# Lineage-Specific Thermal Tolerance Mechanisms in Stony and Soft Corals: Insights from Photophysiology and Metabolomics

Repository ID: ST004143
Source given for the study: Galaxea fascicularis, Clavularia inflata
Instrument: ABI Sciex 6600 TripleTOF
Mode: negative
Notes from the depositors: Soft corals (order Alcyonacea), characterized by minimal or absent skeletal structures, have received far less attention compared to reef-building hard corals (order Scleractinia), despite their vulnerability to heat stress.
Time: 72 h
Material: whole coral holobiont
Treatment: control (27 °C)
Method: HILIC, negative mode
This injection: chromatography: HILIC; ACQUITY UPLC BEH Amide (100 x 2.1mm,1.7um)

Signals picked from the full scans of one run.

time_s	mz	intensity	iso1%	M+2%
92	151.999	2.5e3	-	-
92	595.331	3.7e4	30	-
92	278.077	3.0e4	-	-
92	527.293	1.2e4	26	25
92	535.303	1.0e4	-	-
92	300.071	9.6e3	-	-
92	198.041	8.0e3	-	-
92	565.331	4.4e3	-	-
93	593.315	3.3e4	31	-
93	549.323	1.9e4	-	-
93	937.575	1.3e4	41	-
93	274.005	5.3e3	-	-
93	740.385	4.0e3	-	-
93	222.076	2.4e3	-	-
94	383.280	3.1e4	23	-
94	501.308	3.0e4	30	-
94	550.288	2.4e4	25	-
94	489.305	2.3e4	29	-
94	275.201	1.7e4	17	-
94	347.259	9.6e3	-	-
94	1020.554	8.8e3	69	-
94	484.117	7.7e3	-	-
94	995.540	7.0e3	-	-
94	911.439	6.7e3	-	-
94	559.301	6.3e3	-	-
94	909.424	5.5e3	47	-
94	558.292	5.3e3	-	-
94	590.208	4.8e3	-	-
94	171.102	3.4e3	-	-
94	637.281	3.3e3	-	-
94	481.256	3.1e3	-	-
94	790.374	2.9e3	-	-
94	256.033	2.7e3	-	-
94	283.067	2.7e3	-	-
94	635.269	2.6e3	-	-
94	591.301	3.6e4	31	-
94	153.030	3.1e4	-	-
94	290.082	4.2e3	-	-
94	296.044	3.7e3	-	-
94	728.385	3.7e3	-	-
